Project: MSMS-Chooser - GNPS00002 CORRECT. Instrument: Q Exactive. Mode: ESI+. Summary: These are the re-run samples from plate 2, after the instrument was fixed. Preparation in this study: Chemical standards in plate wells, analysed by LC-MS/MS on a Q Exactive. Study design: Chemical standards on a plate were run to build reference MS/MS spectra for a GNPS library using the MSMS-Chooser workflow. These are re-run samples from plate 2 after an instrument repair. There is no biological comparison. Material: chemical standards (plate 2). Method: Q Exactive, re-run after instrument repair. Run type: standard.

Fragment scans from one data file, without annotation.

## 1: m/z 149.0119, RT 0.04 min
dominant, over 70%: 84.960
minor, 10 to 30%: 102.971 / 105.963 / 121.029
trace, up to 10%: 65.039 / 93.070 / 105.034 / 107.086 / 116.986 / 120.981 / 121.101

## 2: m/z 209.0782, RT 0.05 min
dominant, over 70%: 209.079
minor, 10 to 30%: 81.071 / 84.960 / 95.086
trace, up to 10%: 57.071 / 71.050 / 83.086 / 86.097 / 97.065 / 109.065 / 123.081 / 135.080 / 135.117 / 149.060 / 149.096 / 149.133 / 150.839 / 163.112 / 167.107 / 191.069 / 191.143 / 197.966

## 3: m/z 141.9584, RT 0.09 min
dominant, over 70%: 113.964
major, 30 to 70%: 72.938 / 113.019 / 131.974
minor, 10 to 30%: 56.943 / 90.948 / 127.035
trace, up to 10%: 83.086 / 95.086 / 100.025 / 105.004 / 108.959 / 116.966 / 118.968 / 128.020 / 130.982

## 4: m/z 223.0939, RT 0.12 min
dominant, over 70%: 223.094
minor, 10 to 30%: 84.960 / 95.086 / 123.081
trace, up to 10%: 55.055 / 58.066 / 60.919 / 69.071 / 97.065 / 104.070 / 107.086 / 109.102 / 112.076 / 119.002 / 121.101 / 125.837 / 143.121 / 144.009 / 149.097 / 165.090 / 205.196 / 216.892

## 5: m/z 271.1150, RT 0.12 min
dominant, over 70%: 271.116
major, 30 to 70%: 123.042 / 197.079
minor, 10 to 30%: 57.071 / 84.960 / 120.959 / 131.132 / 145.061 / 178.060 / 186.222 / 193.139 / 199.905 / 224.966 / 267.026

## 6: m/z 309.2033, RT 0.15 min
dominant, over 70%: 309.204
trace, up to 10%: 72.908 / 79.074 / 89.075 / 123.042 / 123.117 / 190.107 / 221.117 / 221.152 / 283.315

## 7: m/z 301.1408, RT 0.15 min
dominant, over 70%: 301.141
minor, 10 to 30%: 102.092 / 193.139
trace, up to 10%: 63.944 / 64.973 / 84.960 / 93.865 / 139.073 / 142.117 / 143.094 / 158.139 / 210.212 / 233.221 / 236.905

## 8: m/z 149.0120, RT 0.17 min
dominant, over 70%: 84.960
minor, 10 to 30%: 102.971 / 105.963 / 121.029
trace, up to 10%: 65.039 / 93.034 / 105.034 / 120.981

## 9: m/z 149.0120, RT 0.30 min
dominant, over 70%: 84.960
minor, 10 to 30%: 102.971 / 121.029
trace, up to 10%: 56.966 / 65.039 / 105.034 / 105.964 / 107.086 / 120.981 / 121.101 / 123.946
